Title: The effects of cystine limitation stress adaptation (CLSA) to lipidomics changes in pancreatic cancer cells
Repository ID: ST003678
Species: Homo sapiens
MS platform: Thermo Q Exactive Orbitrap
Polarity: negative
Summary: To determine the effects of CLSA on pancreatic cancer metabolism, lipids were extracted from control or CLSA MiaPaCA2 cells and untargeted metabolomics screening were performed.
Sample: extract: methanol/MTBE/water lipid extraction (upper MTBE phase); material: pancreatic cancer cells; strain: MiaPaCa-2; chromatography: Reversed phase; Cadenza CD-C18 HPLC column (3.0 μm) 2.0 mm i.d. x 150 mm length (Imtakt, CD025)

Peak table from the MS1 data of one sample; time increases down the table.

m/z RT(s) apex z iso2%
299.1502 634 1.2e5 - -
231.1241 634 1.2e5 - -
429.1770 634 1.2e5 - -
308.0990 634 1.2e5 - -
531.2444 634 1.2e5 - -
503.2500 634 1.2e5 - -
271.1915 634 1.2e5 - -
429.2133 634 1.2e5 - -
450.1983 634 1.1e5 - -
391.0015 634 1.1e5 - -
322.1146 634 1.0e5 - -
216.0962 634 1.0e5 - -
567.2675 634 9.9e4 - -
375.2030 634 8.9e4 - -
274.1377 634 6.7e4 - -
395.1569 634 5.5e4 - -
603.2661 634 5.3e4 - -
517.2651 634 5.3e4 - -
341.1609 634 5.2e4 - -
248.0859 634 5.0e4 - -
355.1406 634 4.9e4 - -
361.1509 638 6.0e5 1 -
452.1777 638 5.6e5 - -
463.2191 638 5.3e5 1 -
287.1137 638 5.2e5 - -
403.1978 638 4.9e5 - -
347.1353 638 4.6e5 - -
316.9483 638 4.5e5 - -
161.0464 638 4.3e5 - -
375.1666 638 4.3e5 1 -
407.1931 638 4.3e5 - -
187.0619 638 4.2e5 - -
331.1402 638 4.1e5 - -
378.1406 638 4.0e5 - -
333.1196 638 3.9e5 - -
261.0979 638 3.7e5 - -
301.1296 638 3.7e5 - -
392.1558 638 3.5e5 - -
215.0567 638 3.5e5 - -
334.1145 638 3.4e5 - -
479.2139 638 3.4e5 - -
242.9437 638 3.2e5 - -
259.0822 638 3.2e5 - -
350.1096 638 3.1e5 - -
243.1240 638 3.1e5 - -
319.1401 638 3.0e5 - -
396.1517 638 3.0e5 - -
447.2242 638 3.0e5 - -
475.2188 638 3.0e5 - -
190.9292 638 2.9e5 - -
405.1774 638 2.8e5 - -
220.9685 638 2.8e5 - -
493.2295 638 2.8e5 - -
229.0720 638 2.8e5 - -
391.1976 638 2.8e5 - -
510.2190 638 2.7e5 - -
175.0619 638 2.7e5 - -
352.1254 638 2.7e5 - -
537.2552 638 2.7e5 - -
499.3643 638 2.7e5 - -
335.1353 638 2.6e5 - -
380.1563 638 2.6e5 - -
394.1359 638 2.5e5 - -
610.3933 638 2.5e5 - -
199.0618 638 2.4e5 - -
491.2137 638 2.4e5 - -
387.1666 638 2.4e5 - -
433.2085 638 2.4e5 - -
473.2828 638 2.3e5 - -
359.1351 638 2.3e5 - -
338.1097 638 2.3e5 - -
297.2436 638 2.2e5 - -
481.2294 638 2.2e5 - -
389.1456 638 2.2e5 - -
339.2100 638 2.2e5 - -
189.0412 638 2.1e5 - -
349.1508 638 2.0e5 - -
461.2033 638 2.0e5 - -
241.0721 638 2.0e5 - -
496.2038 638 2.0e5 - -
480.2091 638 1.9e5 - -
423.1878 638 1.9e5 - -
549.2550 638 1.9e5 - -
459.2239 638 1.9e5 - -
263.1136 638 1.9e5 - -
505.2658 638 1.8e5 - -
465.2345 638 1.8e5 - -
377.1821 638 1.8e5 - -
473.2032 638 1.8e5 - -
384.9357 638 1.7e5 - -
345.1194 638 1.7e5 - -
474.8793 638 1.7e5 - -
464.1777 638 1.7e5 - -
465.1982 638 1.7e5 - -
508.2034 638 1.7e5 - -
468.1725 638 1.6e5 - -
332.9222 638 1.6e5 - -
159.0307 638 1.6e5 - -
285.0981 638 1.6e5 - -
477.1979 638 1.6e5 - -
